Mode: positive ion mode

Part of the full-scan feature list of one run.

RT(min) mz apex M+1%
15.16 117.959 2.5e1 -
15.16 839.489 2.0e1 -
15.16 113.967 1.8e1 -
15.16 452.418 1.4e1 -
15.16 543.443 1.0e1 -
15.17 115.964 5.4e1 -
15.17 138.975 4.3e1 -
15.17 101.506 4.0e1 -
15.17 456.455 2.1e1 -
15.17 183.956 1.7e1 -
15.17 571.490 1.4e1 -
15.17 147.948 1.3e1 -
15.17 185.988 1.1e1 -
15.18 186.979 6.0e1 -
15.18 565.547 3.6e1 -
15.18 539.521 3.3e1 -
15.18 635.623 2.9e1 -
15.18 507.260 2.6e1 -
15.18 504.436 2.3e1 -
15.18 313.900 2.2e1 -
15.18 102.505 1.6e1 -
15.18 244.879 1.4e1 -
15.19 574.526 5.1e1 -
15.19 648.622 3.6e1 -
15.19 470.468 2.9e1 -
15.19 593.580 2.7e1 -
15.19 113.516 1.2e1 -
15.20 564.538 5.7e1 -
15.20 594.586 5.0e1 -
15.20 512.508 4.6e1 -
15.20 525.518 3.4e1 -
15.20 549.517 3.4e1 -
15.20 664.667 2.7e1 -
15.20 631.598 2.5e1 -
15.20 527.533 2.2e1 -
15.20 601.555 1.1e1 -
15.20 558.491 3.2e1 -
15.20 547.494 2.3e1 -
15.20 573.514 1.8e1 -
15.20 224.989 1.6e1 -
15.21 511.507 2.6e1 -
15.21 666.662 2.5e1 -
15.21 605.576 2.5e1 -
15.21 633.606 2.0e1 -
15.21 464.418 2.0e1 -
15.21 684.644 1.7e1 -
15.21 444.439 1.3e1 -
15.21 721.509 1.2e1 -
15.21 442.434 1.1e1 -
15.22 578.559 6.0e1 -
15.22 369.288 4.4e1 -
15.22 518.463 3.3e1 -
15.22 456.440 1.7e1 -
15.22 500.513 1.7e1 -
15.23 614.544 2.8e1 -
15.23 591.248 2.4e1 -
15.23 700.661 2.2e1 -
15.24 594.593 6.4e1 -
15.24 603.560 3.8e1 -
15.24 537.520 3.5e1 -
15.24 567.569 3.0e1 -
15.24 541.538 2.5e1 -
15.24 643.587 1.4e1 -
15.25 608.595 6.0e1 49
15.25 165.991 3.9e1 -
15.25 624.635 3.6e1 -
15.25 658.621 3.0e1 -
15.25 100.961 2.6e1 -
15.25 516.446 2.5e1 -
15.25 514.521 2.2e1 -
15.25 702.673 2.2e1 -
15.25 680.626 1.4e1 -
15.26 520.482 5.5e1 -
15.26 621.613 3.4e1 -
15.26 586.536 3.4e1 -
15.26 110.017 2.4e1 -
15.26 499.506 1.5e1 -
15.26 712.660 1.4e1 -
15.26 167.986 1.3e1 -
15.26 506.470 5.4e1 -
15.26 590.561 5.3e1 -
15.26 607.596 3.8e1 -
15.26 245.879 3.1e1 -
15.26 656.603 2.5e1 -
15.26 499.496 2.1e1 -
15.26 645.611 2.0e1 -
15.26 286.903 1.5e1 -
15.26 113.512 1.4e1 -
15.26 224.995 1.1e1 -
15.27 602.564 4.4e1 -
15.27 551.529 3.7e1 -
15.27 480.447 3.6e1 -
15.27 142.985 3.5e1 -
15.27 628.567 3.3e1 -
15.27 544.483 3.2e1 -
15.27 690.686 2.7e1 -
15.27 114.013 2.3e1 -
15.28 560.506 6.3e1 -
15.28 588.541 5.7e1 -
15.28 582.586 5.0e1 -
15.28 471.320 4.9e1 -
15.28 593.576 3.3e1 -
15.28 688.675 2.2e1 -
15.28 103.957 2.2e1 -
15.28 147.944 1.8e1 -
15.28 112.115 1.2e1 -
15.29 496.482 6.8e1 -
15.29 100.010 5.7e1 -
15.29 622.609 5.7e1 -
15.29 484.477 4.1e1 -
15.29 589.233 2.9e1 -
15.29 542.553 2.5e1 -
15.29 313.894 2.4e1 -
15.29 667.684 1.8e1 -
15.30 494.459 5.5e1 -
15.30 648.641 4.7e1 -
15.30 692.668 3.4e1 -
15.30 468.451 3.1e1 -
15.30 561.518 3.0e1 -
15.30 611.620 1.8e1 -
15.30 585.512 1.5e1 -
15.30 338.338 1.3e1 -
15.31 606.587 6.1e1 -
15.31 510.499 5.7e1 44
15.31 678.671 2.7e1 -
15.31 143.068 2.6e1 -
15.31 490.437 1.7e1 -
15.31 157.081 6.1e1 -
15.31 101.008 3.8e1 -
15.31 553.529 3.7e1 -
15.31 595.584 3.2e1 -
15.31 547.500 2.8e1 -
15.31 470.468 2.7e1 -
15.31 591.560 2.7e1 -
15.31 527.521 2.5e1 -
15.31 665.668 2.2e1 -
15.31 507.264 2.0e1 -
15.31 284.905 1.9e1 -
15.31 183.961 1.7e1 -
15.32 593.263 6.4e1 -
15.32 145.954 5.7e1 -
15.32 513.511 2.0e1 -
15.32 686.640 2.0e1 -
15.32 530.467 1.9e1 -
15.32 101.967 1.7e1 -
15.32 486.488 1.6e1 -
15.32 224.987 1.2e1 -
15.33 243.880 5.1e1 -
15.33 101.505 4.5e1 -
15.33 492.450 3.9e1 -
15.33 589.541 3.0e1 -
15.33 684.623 2.1e1 -
15.34 560.518 5.6e1 -
15.34 648.624 4.9e1 -
15.34 498.491 4.8e1 -
15.34 650.645 4.5e1 -
15.34 482.463 4.4e1 -
15.34 138.974 3.9e1 -
15.34 579.562 3.8e1 -
15.34 581.574 3.5e1 -
15.34 103.955 2.6e1 -
15.34 689.681 1.7e1 -
15.34 693.686 1.4e1 -
15.34 113.962 1.3e1 -
15.35 468.443 3.0e1 -
15.35 527.533 2.4e1 -
15.35 560.110 2.0e1 -
15.35 640.567 1.7e1 -
15.35 125.975 1.2e1 -
15.36 716.683 2.3e1 -
15.36 691.691 1.8e1 -
15.37 532.478 5.1e1 -
15.37 690.677 3.4e1 -
15.37 146.980 3.1e1 -
15.37 143.065 2.3e1 -
15.37 100.958 2.2e1 -
15.37 105.953 1.1e1 -
15.37 520.483 6.6e1 -
15.37 608.605 6.4e1 -
15.37 565.552 4.6e1 -
15.37 515.346 3.2e1 -
15.37 645.601 2.6e1 -
15.37 710.627 1.6e1 -
15.37 185.987 1.4e1 -
15.37 102.085 1.2e1 -
15.38 544.482 3.7e1 -
15.38 688.662 3.5e1 -
15.38 621.590 2.7e1 -
15.38 611.632 2.1e1 -
15.38 666.699 2.1e1 -
15.38 226.948 1.5e1 -
15.39 568.575 6.5e1 -
15.39 512.511 5.1e1 -
15.39 518.466 4.6e1 -
15.39 535.494 4.4e1 -
15.39 609.597 3.7e1 -
15.39 146.976 3.5e1 -
15.39 603.562 3.2e1 -
15.39 597.603 2.7e1 -
15.39 601.540 2.6e1 -
15.39 699.641 1.4e1 -
15.39 444.458 1.2e1 -
15.40 602.549 5.2e1 -
15.40 567.550 4.4e1 -
15.40 383.275 4.3e1 -
15.40 541.553 3.3e1 -
15.40 629.572 2.6e1 -
15.40 663.652 2.5e1 -
15.40 573.497 2.2e1 -
15.40 456.445 2.1e1 -
15.40 481.449 2.1e1 -
15.40 839.482 1.4e1 -
15.41 144.981 6.6e1 -
15.41 614.555 4.1e1 -
15.41 595.589 3.4e1 -
15.41 165.985 3.3e1 -
15.41 695.609 1.1e1 -
15.41 724.670 1.0e1 -
15.42 223.988 5.1e1 -
15.42 532.484 5.1e1 46
15.42 577.544 4.1e1 -
15.42 142.989 3.9e1 -
15.42 521.488 3.6e1 -
15.42 621.603 3.5e1 -
15.42 556.570 3.4e1 -
15.42 583.589 2.7e1 -
15.42 587.531 2.5e1 -
15.42 471.323 2.1e1 -
15.42 571.505 2.1e1 -
15.42 675.649 2.0e1 -
15.42 110.015 2.0e1 -
15.42 673.635 1.4e1 -
15.42 610.615 5.7e1 -
15.42 588.543 5.7e1 -
15.42 243.884 5.1e1 -
15.42 567.562 4.3e1 -
15.42 539.529 4.3e1 -
15.42 470.458 2.5e1 -
15.43 609.613 4.2e1 -
15.43 511.490 3.6e1 -
15.43 497.484 3.3e1 -
15.43 101.009 3.1e1 -
15.43 454.434 2.4e1 -
15.43 598.505 2.2e1 -
15.43 124.962 1.3e1 -
15.44 549.511 4.0e1 -
15.44 523.494 3.4e1 -
15.44 544.480 3.1e1 -
15.44 700.665 2.8e1 -
15.44 306.889 1.2e1 -
15.45 636.632 5.9e1 -
15.45 600.539 3.7e1 -
15.45 661.626 2.7e1 -
15.45 677.672 2.3e1 -
15.46 646.610 6.2e1 -
15.46 575.530 3.9e1 -
15.46 101.963 1.7e1 -
15.46 557.571 1.4e1 -
15.47 648.637 5.7e1 -
15.47 383.268 4.7e1 -
15.47 555.560 3.8e1 -
15.47 492.442 3.3e1 -
15.47 483.473 1.3e1 -
15.47 927.229 1.3e1 -
15.47 484.471 4.2e1 -
15.47 561.506 3.1e1 -
15.47 507.467 2.9e1 -
15.47 100.956 2.3e1 -
15.47 657.597 2.2e1 -
15.48 623.623 4.2e1 -
15.48 143.066 3.2e1 -
15.48 684.632 2.4e1 -
15.48 105.953 1.2e1 -
15.48 695.725 1.2e1 -
15.49 494.467 5.1e1 -
15.49 482.465 4.7e1 -
15.49 586.528 4.4e1 -
15.49 584.595 3.5e1 -
15.49 637.632 3.0e1 -
15.49 504.447 2.7e1 -
15.49 515.371 1.8e1 -
15.49 663.450 1.5e1 -
15.50 664.660 4.3e1 -
15.50 572.504 4.2e1 -
15.50 675.663 2.6e1 -
15.50 495.460 2.1e1 -
15.51 527.529 3.2e1 -
15.51 598.611 2.9e1 -
15.51 114.011 1.7e1 -
15.51 113.961 1.3e1 -
15.52 658.620 4.4e1 -
15.52 614.565 4.2e1 -
15.52 674.651 4.1e1 -
15.52 690.684 3.5e1 -
15.52 672.641 3.5e1 -
15.52 226.951 3.2e1 -
15.52 598.510 3.0e1 -
15.52 718.671 2.9e1 -
15.52 704.681 2.7e1 -
15.52 101.005 2.1e1 -
15.52 559.355 9.1e0 -
15.52 249.906 9.1e0 -
15.53 565.548 6.2e1 -
15.53 186.976 5.2e1 -
15.53 662.643 5.0e1 -
15.53 525.510 3.7e1 -
15.53 521.484 2.6e1 -
15.53 684.647 2.6e1 -
15.53 470.461 2.3e1 -
15.53 493.452 2.1e1 -
15.53 714.676 1.9e1 -
15.53 140.992 6.3e1 -
15.53 607.586 4.5e1 -
15.53 619.588 3.9e1 -
15.53 555.553 3.7e1 -
15.53 682.637 2.9e1 -
15.53 569.582 2.9e1 -
15.53 671.615 2.5e1 -
15.53 533.489 2.2e1 -
15.54 512.510 6.2e1 -
15.54 551.527 5.3e1 -
15.54 676.652 4.0e1 -
15.54 484.479 3.9e1 -
15.54 146.982 3.2e1 -
15.54 702.682 2.9e1 -
15.54 456.445 2.7e1 -
15.54 138.979 2.6e1 -
15.54 715.675 1.5e1 -
15.54 458.337 1.0e1 -
15.55 523.499 4.2e1 -
15.55 542.551 3.7e1 -
15.55 468.450 3.5e1 -
15.55 514.520 3.1e1 -
15.55 643.583 2.4e1 -
15.56 582.580 6.2e1 -
15.56 520.475 6.1e1 -
15.56 182.961 5.8e1 -
15.56 579.557 5.7e1 -
15.56 646.627 5.6e1 -
15.56 644.598 4.9e1 -
15.56 145.955 4.4e1 -
15.56 686.656 4.4e1 -
15.56 570.595 3.2e1 -
15.56 839.492 1.6e1 -
15.56 472.489 1.5e1 -
15.57 660.636 6.2e1 -
15.57 558.493 3.9e1 -
15.57 167.981 1.3e1 -
15.57 450.401 1.3e1 -
15.58 610.610 6.7e1 -
15.58 183.960 1.8e1 -
15.58 613.516 1.7e1 -
15.58 506.465 4.5e1 -
15.58 603.553 4.0e1 -
15.58 621.602 3.9e1 -
15.58 497.480 2.9e1 -
15.58 659.615 2.6e1 -
15.59 498.497 5.2e1 -
15.59 546.493 5.1e1 -
15.59 186.979 4.7e1 -
15.59 482.461 4.3e1 -
15.59 631.581 3.3e1 -
15.59 704.688 2.8e1 -
15.59 728.685 2.0e1 -
15.59 284.907 1.5e1 -
15.60 647.629 3.6e1 -
15.60 556.569 3.2e1 -
15.60 516.451 2.1e1 -
15.60 476.413 1.2e1 -
15.61 686.644 4.4e1 -
15.61 484.475 3.8e1 -
15.61 561.520 3.6e1 -
15.61 585.503 2.0e1 -
15.61 162.909 8.1e0 -
15.62 635.628 3.7e1 -
15.62 680.673 3.3e1 -
15.62 617.419 2.7e1 -
15.62 748.747 1.5e1 -
15.63 510.500 6.4e1 -
15.63 586.525 5.4e1 -
15.63 145.952 4.9e1 -
15.63 656.601 4.3e1 -
15.63 595.602 3.8e1 -
15.63 413.271 2.6e1 -
15.63 693.676 2.1e1 -
15.63 313.235 1.2e1 -
15.64 549.508 4.0e1 -
15.64 146.978 3.8e1 -
15.64 639.663 2.5e1 -
15.64 532.477 4.6e1 -
15.64 577.537 4.5e1 -
15.64 642.591 3.9e1 -
15.64 702.676 3.5e1 -
15.64 500.507 2.8e1 -
15.64 495.468 2.0e1 -
15.64 585.615 1.3e1 -
15.65 593.581 5.5e1 -
15.65 555.554 3.9e1 -
15.65 480.449 3.7e1 -
15.65 633.612 3.4e1 -
